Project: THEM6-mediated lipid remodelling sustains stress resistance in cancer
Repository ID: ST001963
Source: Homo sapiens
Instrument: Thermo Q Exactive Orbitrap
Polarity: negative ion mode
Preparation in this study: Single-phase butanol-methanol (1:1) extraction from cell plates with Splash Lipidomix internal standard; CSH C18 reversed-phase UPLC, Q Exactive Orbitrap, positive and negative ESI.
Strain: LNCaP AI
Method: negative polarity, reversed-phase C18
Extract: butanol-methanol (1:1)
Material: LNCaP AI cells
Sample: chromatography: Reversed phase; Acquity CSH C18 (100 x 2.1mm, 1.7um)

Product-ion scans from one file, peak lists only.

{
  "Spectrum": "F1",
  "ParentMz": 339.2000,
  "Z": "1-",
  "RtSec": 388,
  "mz": [96.9696,248.1520,339.2004],
  "intensity": [3,3,100]
}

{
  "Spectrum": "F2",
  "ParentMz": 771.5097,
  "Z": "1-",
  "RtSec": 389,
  "mz": [78.9588,96.9696,281.2486,307.2647,659.5110,771.5118],
  "intensity": [26,100,5,5,6,5]
}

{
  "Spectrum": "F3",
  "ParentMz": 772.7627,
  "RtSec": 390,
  "mz": [78.9589,96.9697,405.1608,424.7950,438.8366,442.8082,460.8154,478.8305,522.7737,750.7192],
  "intensity": [13,100,10,12,9,60,13,17,11,9]
}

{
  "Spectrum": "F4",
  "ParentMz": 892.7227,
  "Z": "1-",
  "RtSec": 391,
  "mz": [177.1246,182.9400,325.8783,413.4669,464.3601,543.7505,590.9902,598.7926],
  "intensity": [100,74,78,81,79,81,99,95]
}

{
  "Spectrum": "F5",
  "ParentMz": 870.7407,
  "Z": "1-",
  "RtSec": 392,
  "mz": [75.9067,90.8889,91.0264,96.9695,160.1165,194.9456,343.9574,442.8081,460.8208,576.8049],
  "intensity": [33,41,38,100,43,48,45,43,74,55]
}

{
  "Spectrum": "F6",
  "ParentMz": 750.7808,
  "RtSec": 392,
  "mz": [96.9695,194.9465,201.2136,203.8716,216.9296,402.2393,420.8262,438.8328,456.8452,703.7011],
  "intensity": [21,41,12,10,17,11,45,20,100,13]
}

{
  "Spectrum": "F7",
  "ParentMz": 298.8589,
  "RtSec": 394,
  "mz": [58.0339,123.0459,193.0323,284.0880],
  "intensity": [66,89,88,100]
}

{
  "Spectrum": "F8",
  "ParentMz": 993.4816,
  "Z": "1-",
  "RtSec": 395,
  "mz": [78.9587,96.9696,176.9358,216.9286,274.9802,532.2761,544.8102,685.5367,797.5218,950.9059],
  "intensity": [25,100,8,5,5,6,6,6,39,6]
}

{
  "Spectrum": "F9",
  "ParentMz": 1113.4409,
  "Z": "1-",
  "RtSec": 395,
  "mz": [78.9374,78.9589,96.9696,198.9182,216.9285,314.9059,674.2519,898.6779,953.5828],
  "intensity": [4,20,46,65,100,10,5,5,4]
}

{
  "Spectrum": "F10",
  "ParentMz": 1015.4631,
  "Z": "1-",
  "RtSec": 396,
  "mz": [78.9588,87.1113,96.9696,198.9181,216.9287,349.3049,478.9515,565.3200,734.4789],
  "intensity": [16,4,48,65,100,5,6,5,4]
}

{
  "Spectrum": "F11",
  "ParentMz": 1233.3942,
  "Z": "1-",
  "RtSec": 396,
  "mz": [96.9696,198.9183,213.7725,216.9283,300.8669,318.8775,336.8874,558.4494,786.8515,867.0108],
  "intensity": [15,12,12,42,94,100,99,13,12,13]
}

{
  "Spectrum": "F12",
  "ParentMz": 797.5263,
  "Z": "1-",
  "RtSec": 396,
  "mz": [78.9588,96.9696,281.2483,282.2520,303.2329,304.2359,305.2495,685.5284,797.5272],
  "intensity": [30,100,22,5,4,6,22,10,6]
}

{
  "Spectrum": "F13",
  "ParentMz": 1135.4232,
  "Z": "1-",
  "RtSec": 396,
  "mz": [80.8675,96.9697,139.1020,198.9187,216.9298,300.8667,318.8775,336.8882,485.6725,667.1194],
  "intensity": [10,21,11,13,17,83,100,27,16,13]
}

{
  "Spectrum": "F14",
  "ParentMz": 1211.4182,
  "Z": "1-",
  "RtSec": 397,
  "mz": [156.9302,194.9479,198.9184,216.9287,395.4076,917.4824,1126.9370],
  "intensity": [8,9,50,100,8,10,10]
}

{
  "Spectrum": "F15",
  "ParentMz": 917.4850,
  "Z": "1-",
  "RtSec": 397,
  "mz": [78.9587,96.9696,198.9185,216.9287,288.7035,288.7350,325.2717,540.5065,608.6012,718.5275],
  "intensity": [24,71,100,82,13,13,13,15,13,14]
}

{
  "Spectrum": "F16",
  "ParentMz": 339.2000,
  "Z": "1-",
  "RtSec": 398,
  "mz": [76.0962,81.0210,94.0398,96.9697,99.9288,138.9184,183.0127,209.0235,230.2583,339.2000],
  "intensity": [3,2,2,2,3,3,4,3,3,100]
}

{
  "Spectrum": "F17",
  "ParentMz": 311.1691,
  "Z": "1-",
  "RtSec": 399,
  "mz": [90.8982,91.3163,183.0114,311.1690],
  "intensity": [1,2,2,100]
}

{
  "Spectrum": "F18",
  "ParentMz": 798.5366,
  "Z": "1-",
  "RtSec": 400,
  "mz": [78.9588,96.9697,106.9572,187.9610,277.2149,281.2485,282.2516,305.2498,306.2531,798.5385],
  "intensity": [30,91,7,7,7,100,66,94,59,31]
}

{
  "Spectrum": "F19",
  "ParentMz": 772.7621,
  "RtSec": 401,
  "mz": [152.9966,253.2177,254.2217,279.2333,280.2366,281.2489,282.2524,307.2645,308.2682],
  "intensity": [6,11,5,96,80,100,76,10,8]
}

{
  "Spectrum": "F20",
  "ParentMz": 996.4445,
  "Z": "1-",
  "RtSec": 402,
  "mz": [78.9587,91.9632,96.9696,176.9362,194.9470,351.8671,354.3458,545.4012,717.4949],
  "intensity": [11,8,100,11,33,11,10,10,10]
}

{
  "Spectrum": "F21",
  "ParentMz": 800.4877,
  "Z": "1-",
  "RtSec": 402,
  "mz": [78.9587,86.0055,96.9697,150.9006,161.9143],
  "intensity": [26,4,100,6,5]
}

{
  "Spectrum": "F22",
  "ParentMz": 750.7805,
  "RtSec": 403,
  "mz": [96.9698,176.9356,194.9462,216.9289,253.2173,254.2213,420.8242,438.8347,456.8456,690.5023],
  "intensity": [45,15,28,19,28,51,85,25,100,15]
}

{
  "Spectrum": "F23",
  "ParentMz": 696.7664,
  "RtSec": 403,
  "mz": [66.9920,183.8488,322.1479,433.9747,526.7501,576.4778],
  "intensity": [39,44,43,52,100,50]
}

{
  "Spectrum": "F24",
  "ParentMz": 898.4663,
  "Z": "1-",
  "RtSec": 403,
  "mz": [78.9590,96.9697,176.9359,194.9462,339.2379,548.8582,550.3845,590.3336,674.2086,789.6301],
  "intensity": [24,100,27,10,7,7,7,8,7,7]
}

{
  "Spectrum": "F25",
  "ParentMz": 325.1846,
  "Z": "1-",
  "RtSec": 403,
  "mz": [70.0211,183.0124,210.8873,325.1847],
  "intensity": [1,2,1,100]
}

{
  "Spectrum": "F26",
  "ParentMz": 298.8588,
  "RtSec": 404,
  "mz": [64.0329,222.2096,259.2253,291.7504],
  "intensity": [79,99,100,98]
}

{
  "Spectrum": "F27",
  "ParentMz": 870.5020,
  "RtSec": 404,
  "mz": [96.9603,279.2331,280.2366,281.2485,282.2529,460.8229,481.3120,490.7225,576.8069,772.5248],
  "intensity": [50,85,61,100,86,20,14,15,23,80]
}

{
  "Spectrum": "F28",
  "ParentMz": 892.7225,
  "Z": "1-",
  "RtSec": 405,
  "mz": [111.8699,189.8979,469.0268,544.7559,874.7812],
  "intensity": [51,69,62,100,63]
}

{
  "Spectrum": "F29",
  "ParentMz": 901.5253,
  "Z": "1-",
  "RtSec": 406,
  "mz": [78.9587,152.9960,171.0066,255.2335,281.2492,391.2264,498.6573,673.4828,848.6451,901.5268],
  "intensity": [66,48,100,67,29,13,10,11,10,30]
}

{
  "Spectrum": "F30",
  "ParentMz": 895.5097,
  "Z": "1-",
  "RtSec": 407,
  "mz": [64.0601,96.9601,96.9695,197.0640,232.7343,249.2926,279.2335,305.2506,307.2646,797.5322],
  "intensity": [12,33,77,13,14,19,73,22,100,56]
}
